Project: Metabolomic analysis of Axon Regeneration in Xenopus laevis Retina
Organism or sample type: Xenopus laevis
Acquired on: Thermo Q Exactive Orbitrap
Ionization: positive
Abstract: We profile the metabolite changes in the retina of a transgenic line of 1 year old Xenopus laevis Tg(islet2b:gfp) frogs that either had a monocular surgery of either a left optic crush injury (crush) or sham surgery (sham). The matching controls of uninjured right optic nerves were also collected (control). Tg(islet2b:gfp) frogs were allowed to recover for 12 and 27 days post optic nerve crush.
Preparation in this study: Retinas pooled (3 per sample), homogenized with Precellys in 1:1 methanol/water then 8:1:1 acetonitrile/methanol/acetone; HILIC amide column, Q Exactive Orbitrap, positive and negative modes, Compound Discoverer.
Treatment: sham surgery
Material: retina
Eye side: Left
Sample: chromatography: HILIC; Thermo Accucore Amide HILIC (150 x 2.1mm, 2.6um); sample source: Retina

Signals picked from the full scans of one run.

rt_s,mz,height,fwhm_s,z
110,394.352,1.3e5,5,-
119,87.092,6.2e5,7,-
119,121.016,3.7e5,6,-
119,424.362,2.3e5,8,-
119,477.342,1.7e5,7,-
119,453.166,1.7e5,7,-
119,713.442,1.3e5,6,-
119,550.349,1.2e5,6,-
120,520.331,1.2e6,9,1
120,564.357,1.1e6,7,1
120,132.003,1.1e6,6,-
120,664.461,9.3e5,8,1
120,198.097,8.5e5,7,-
120,608.383,7.5e5,7,1
120,337.145,7.4e5,8,1
120,330.226,7.0e5,8,1
120,708.487,6.3e5,8,1
120,284.206,6.2e5,6,-
120,328.232,5.8e5,6,-
120,208.117,5.4e5,8,-
120,196.205,5.0e5,12,-
120,342.101,4.8e5,5,-
120,460.268,4.6e5,5,1
120,268.211,4.6e5,6,-
120,483.164,4.5e5,5,1
120,526.430,4.5e5,8,1
120,462.241,4.1e5,7,-
120,215.125,3.9e5,6,-
120,240.180,3.6e5,5,-
120,652.409,3.6e5,9,-
120,430.242,3.5e5,8,-
120,556.440,3.0e5,8,-
120,434.266,3.0e5,6,-
120,372.258,2.7e5,8,-
120,123.055,2.6e5,7,-
120,173.078,2.5e5,7,-
120,148.096,2.2e5,6,-
120,506.323,2.2e5,5,-
120,569.313,2.1e5,8,-
120,91.054,2.1e5,6,-
120,277.077,1.9e5,6,-
120,180.087,1.9e5,7,-
120,334.286,1.8e5,6,-
120,360.237,1.8e5,6,-
120,511.084,1.7e5,5,-
120,399.249,1.6e5,5,-
120,156.042,1.6e5,5,-
120,648.378,1.5e5,4,-
120,692.404,1.5e5,6,-
120,391.192,1.4e5,6,-
120,416.284,1.4e5,13,-
120,252.143,1.4e5,6,-
120,206.102,1.4e5,8,-
120,327.133,1.4e5,8,-
120,358.258,1.3e5,6,-
120,474.290,1.3e5,6,-
120,159.112,1.3e5,6,-
122,141.138,1.2e6,6,-
122,522.318,1.2e6,7,1
122,641.364,1.2e6,4,1
122,393.208,1.2e6,6,1
122,116.107,1.2e6,4,-
122,453.208,1.2e6,6,1
122,139.123,1.1e6,6,-
122,654.396,1.1e6,9,1
122,587.273,1.1e6,6,1
122,100.112,1.1e6,4,-
122,331.208,1.1e6,6,1
122,270.278,1.0e6,6,1
122,203.175,1.0e6,6,-
122,160.133,1.0e6,4,-
122,314.304,1.0e6,6,1
122,296.294,1.0e6,6,1
122,675.325,9.9e5,6,1
122,81.045,9.9e5,6,-
122,69.045,9.8e5,5,-
122,277.104,9.8e5,6,-
122,698.422,9.8e5,8,1
122,155.144,9.7e5,6,-
122,242.284,9.6e5,5,-
122,220.090,9.5e5,6,-
122,121.974,9.4e5,4,-
122,497.234,9.3e5,6,1
122,312.289,9.3e5,6,-
122,414.335,9.2e5,4,1
122,313.320,9.1e5,6,1
122,212.149,8.9e5,6,-
122,543.247,8.9e5,6,1
122,493.312,8.8e5,7,1
122,393.285,8.7e5,6,1
122,685.391,8.6e5,4,1
122,444.330,8.4e5,6,1
122,123.079,8.3e5,6,-
122,527.273,8.2e5,6,1
122,537.338,8.1e5,6,1
122,437.234,8.1e5,7,1
122,348.325,8.0e5,6,1
122,366.291,7.8e5,6,1
122,509.286,7.7e5,6,1
122,368.424,7.6e5,6,1
122,478.292,7.5e5,6,1
122,368.351,7.4e5,4,-
122,449.286,7.4e5,6,1
122,719.351,7.2e5,6,1
122,111.092,7.2e5,6,-
122,581.364,7.0e5,6,1
122,340.320,6.9e5,5,-
122,541.260,6.8e5,6,-
122,313.197,6.4e5,6,-
122,146.980,6.4e5,4,-
122,374.341,6.4e5,5,1
122,119.118,6.4e5,6,-
122,195.122,6.3e5,6,-
122,285.289,6.2e5,6,-
122,421.316,6.0e5,6,1
122,338.260,5.9e5,6,1
122,130.159,5.8e5,6,-
122,251.185,5.8e5,6,-
122,483.247,5.7e5,6,1
122,371.091,5.7e5,6,1
122,308.242,5.7e5,6,-
122,182.190,5.5e5,6,-
122,571.299,5.5e5,6,1
122,312.362,5.5e5,6,-
122,615.325,5.4e5,6,1
122,299.305,5.4e5,6,-
122,153.138,5.3e5,6,-
122,271.274,5.3e5,6,-
122,742.448,5.3e5,8,1
122,481.260,5.3e5,8,-
122,482.404,5.2e5,6,1
122,270.315,5.2e5,6,-
122,330.314,5.1e5,6,-
122,443.333,5.1e5,6,-
122,258.278,5.1e5,5,-
122,301.074,5.0e5,6,-
122,172.979,5.0e5,5,-
122,729.417,5.0e5,6,-
122,127.123,4.8e5,6,-
122,239.148,4.8e5,6,-
122,498.398,4.7e5,6,-
122,585.287,4.6e5,6,-
122,114.128,4.5e5,5,-
122,438.378,4.5e5,7,-
122,302.283,4.4e5,6,-
122,525.287,4.4e5,8,-
122,195.149,4.4e5,6,-
122,625.390,4.3e5,6,1
122,173.107,4.3e5,6,-
122,228.232,4.3e5,4,-
122,763.378,4.3e5,6,1
122,233.078,4.2e5,6,-
122,179.063,4.2e5,6,-
122,129.138,4.2e5,4,-
122,591.385,4.2e5,4,-
122,398.240,4.1e5,6,-
122,465.260,4.1e5,4,-
122,499.221,4.0e5,6,-
122,188.164,4.0e5,6,-
122,90.977,4.0e5,8,-
122,174.148,3.9e5,4,-
122,752.513,3.9e5,10,-
122,786.474,3.8e5,8,1
122,123.971,3.8e5,4,-
122,81.988,3.8e5,6,-
122,158.154,3.8e5,6,-
122,272.294,3.8e5,6,-
122,254.284,3.7e5,4,-
122,629.313,3.7e5,6,-
122,429.317,3.7e5,4,-
122,139.050,3.7e5,6,-
122,71.082,3.7e5,6,-
122,773.443,3.6e5,4,-
122,405.260,3.5e5,6,-
122,459.328,3.5e5,6,-
122,193.181,3.5e5,4,-
122,487.359,3.4e5,7,-
122,97.076,3.4e5,6,-
122,108.081,3.4e5,6,-
122,659.351,3.4e5,7,-
122,468.388,3.3e5,8,-
122,106.065,3.3e5,6,-
122,669.417,3.3e5,6,-
122,547.359,3.3e5,8,1
122,400.305,3.3e5,6,-
122,635.411,3.2e5,7,-
122,512.414,3.2e5,8,-
122,101.108,3.2e5,6,-
122,484.383,3.2e5,8,-
122,454.372,3.2e5,7,-
122,570.456,3.2e5,10,-
122,703.377,3.2e5,6,-
122,503.333,3.2e5,4,1
122,405.052,3.1e5,6,-
122,449.347,3.1e5,6,-
122,439.221,3.1e5,6,-
122,410.346,3.1e5,7,-
122,387.086,3.0e5,6,-
122,370.367,3.0e5,5,-
122,186.185,3.0e5,4,-
122,280.299,3.0e5,6,-
122,440.357,3.0e5,6,-
122,563.354,3.0e5,5,-
122,614.482,3.0e5,7,-
122,150.127,2.9e5,6,-
122,242.247,2.9e5,4,-
122,389.250,2.9e5,4,-
122,200.200,2.9e5,6,-
122,172.169,2.9e5,6,-
122,86.095,2.9e5,6,-
122,155.154,2.8e5,8,-
122,472.362,2.8e5,6,-
122,440.409,2.7e5,6,-
122,122.096,2.7e5,6,-
122,542.425,2.7e5,9,-
122,240.966,2.7e5,6,-
122,190.086,2.7e5,6,-
122,473.343,2.6e5,6,-
122,388.393,2.6e5,6,-
122,415.302,2.6e5,6,-
122,528.409,2.5e5,5,-
122,202.180,2.5e5,6,-
122,380.336,2.5e5,6,-
122,394.352,2.5e5,7,-
122,94.065,2.5e5,6,-
122,289.140,2.5e5,6,-
122,432.237,2.5e5,7,-
122,531.385,2.5e5,6,-
122,414.214,2.4e5,4,-
122,340.356,2.4e5,4,-
122,114.066,2.4e5,5,-
122,328.320,2.4e5,5,-
122,376.356,2.4e5,5,-
122,401.286,2.4e5,5,-
122,326.253,2.4e5,7,-
122,200.237,2.4e5,6,-
122,316.320,2.3e5,5,-
122,796.540,2.3e5,6,1
122,807.404,2.3e5,6,-
122,226.951,2.2e5,10,-
122,475.302,2.2e5,9,-
122,280.190,2.2e5,7,-
122,172.133,2.2e5,7,-
122,214.216,2.2e5,5,-
122,445.312,2.2e5,6,-
122,74.072,2.2e5,6,-
122,495.089,2.2e5,7,-
122,116.143,2.2e5,5,-
122,230.247,2.2e5,4,-
122,296.242,2.1e5,6,-
122,385.291,2.1e5,7,-
122,399.307,2.1e5,6,-
122,144.138,2.1e5,6,-
122,115.123,2.1e5,12,-
122,600.466,2.1e5,8,-
122,120.081,2.1e5,8,-
122,396.331,2.0e5,6,-
122,134.096,2.0e5,5,-
122,516.388,2.0e5,6,-
122,136.112,2.0e5,4,-
122,549.338,1.9e5,8,-
122,356.315,1.9e5,6,-
122,140.068,1.9e5,10,-
122,158.964,1.9e5,5,-
122,503.354,1.9e5,6,-
122,276.268,1.9e5,6,-
122,366.320,1.9e5,8,-
122,163.001,1.9e5,4,-
122,747.404,1.9e5,4,-
122,621.396,1.9e5,5,-
122,479.094,1.9e5,6,-
122,141.102,1.8e5,6,-
122,586.451,1.8e5,8,-
122,425.286,1.8e5,6,-
122,162.127,1.8e5,8,-
122,533.343,1.8e5,6,-
122,155.118,1.7e5,6,-
122,519.328,1.7e5,6,-
122,501.218,1.7e5,5,-
122,213.138,1.7e5,8,-
122,303.141,1.6e5,6,-
122,644.492,1.6e5,10,-
122,613.339,1.6e5,8,-
122,830.500,1.5e5,8,-
122,85.076,1.5e5,6,-
122,299.120,1.5e5,7,-
122,371.276,1.5e5,7,-
122,560.326,1.5e5,8,-
122,347.167,1.4e5,4,-
122,386.237,1.4e5,6,-
122,673.338,1.3e5,7,-
122,255.156,1.3e5,5,-
125,87.696,2.2e5,7,-
133,69.045,3.0e5,3,-
133,198.097,2.6e5,3,-
133,81.045,2.5e5,4,-
133,100.112,2.4e5,3,-
133,119.118,2.3e5,3,-
133,123.079,2.1e5,3,-
133,132.003,2.0e5,4,-
133,208.117,2.0e5,3,-
133,90.977,1.9e5,3,-
133,301.074,1.4e5,4,-
134,344.227,1.3e6,4,1
134,273.166,1.3e6,3,1
134,353.144,1.3e6,4,1
134,300.201,1.3e6,4,-
134,432.279,1.2e6,4,1
134,167.154,1.2e6,3,-
134,233.201,1.2e6,4,1
134,261.130,1.0e6,3,1
134,217.104,1.0e6,3,-
134,352.181,1.0e6,4,1
134,532.383,9.6e5,4,-
134,620.435,9.3e5,4,1
134,180.058,9.0e5,3,-
134,346.309,9.0e5,4,1
134,576.409,8.9e5,4,-
134,87.092,8.8e5,4,-
134,566.344,8.6e5,4,1
134,326.377,8.6e5,4,1
134,610.370,8.1e5,4,1
134,228.268,7.9e5,3,1
134,654.396,7.8e5,4,1
134,488.356,7.7e5,4,1
134,349.182,7.6e5,4,1
134,324.150,7.5e5,4,1
134,365.156,7.4e5,3,1
134,522.317,7.2e5,4,1
134,409.182,7.1e5,3,-
134,125.107,6.9e5,3,-
134,493.312,6.7e5,4,1
134,87.100,6.6e5,3,-
134,453.208,6.4e5,3,-
134,587.273,6.2e5,3,-
134,277.113,6.0e5,3,1
134,312.289,5.8e5,3,-
134,497.234,5.6e5,3,-
134,631.299,5.6e5,3,1
134,444.330,5.6e5,4,-
134,203.175,5.5e5,3,-
134,132.102,5.5e5,3,-
134,155.144,5.4e5,3,-
134,478.291,5.3e5,4,-
134,641.364,5.3e5,3,1
134,139.123,5.1e5,4,-
134,118.086,5.0e5,3,-
134,553.312,5.0e5,3,-
134,321.130,5.0e5,3,-
134,118.123,5.0e5,3,-
134,708.487,4.9e5,4,-
134,449.286,4.9e5,3,-
134,141.138,4.8e5,3,-
134,664.461,4.8e5,4,1
134,393.208,4.5e5,4,-
134,698.422,4.5e5,4,1
134,313.320,4.5e5,3,-
134,314.304,4.3e5,3,-
134,133.076,4.3e5,3,-
134,597.338,4.2e5,3,-
134,342.336,4.2e5,3,-
134,337.145,4.0e5,3,-
134,368.424,4.0e5,4,-
134,318.278,4.0e5,3,-
134,95.061,3.8e5,3,-
134,527.273,3.8e5,4,-
134,116.107,3.8e5,3,-
134,537.338,3.7e5,4,1
134,296.294,3.6e5,3,-
134,277.104,3.6e5,3,-
134,685.390,3.6e5,4,-
134,331.208,3.5e5,3,-
134,719.351,3.5e5,3,-
134,328.232,3.5e5,4,-
134,270.278,3.4e5,3,-
134,121.016,3.2e5,4,-
134,220.090,3.2e5,3,-
134,242.283,3.2e5,4,-
134,414.335,3.2e5,3,-
134,483.164,3.1e5,4,-
134,144.982,3.1e5,3,-
134,313.197,3.1e5,3,-
134,195.122,3.1e5,3,-
134,437.234,3.1e5,4,-
134,581.364,3.1e5,4,-
134,421.316,3.0e5,4,-
134,481.260,3.0e5,4,-
134,196.205,3.0e5,4,-
134,71.082,3.0e5,4,-
134,543.247,3.0e5,3,-
134,258.278,3.0e5,3,-
134,509.286,3.0e5,3,-
134,342.101,2.9e5,5,-
134,285.327,2.9e5,4,1
134,111.092,2.9e5,4,-
134,696.435,2.9e5,4,-
134,285.289,2.9e5,3,-
134,270.315,2.8e5,4,-
134,675.325,2.8e5,3,1
134,121.974,2.8e5,3,-
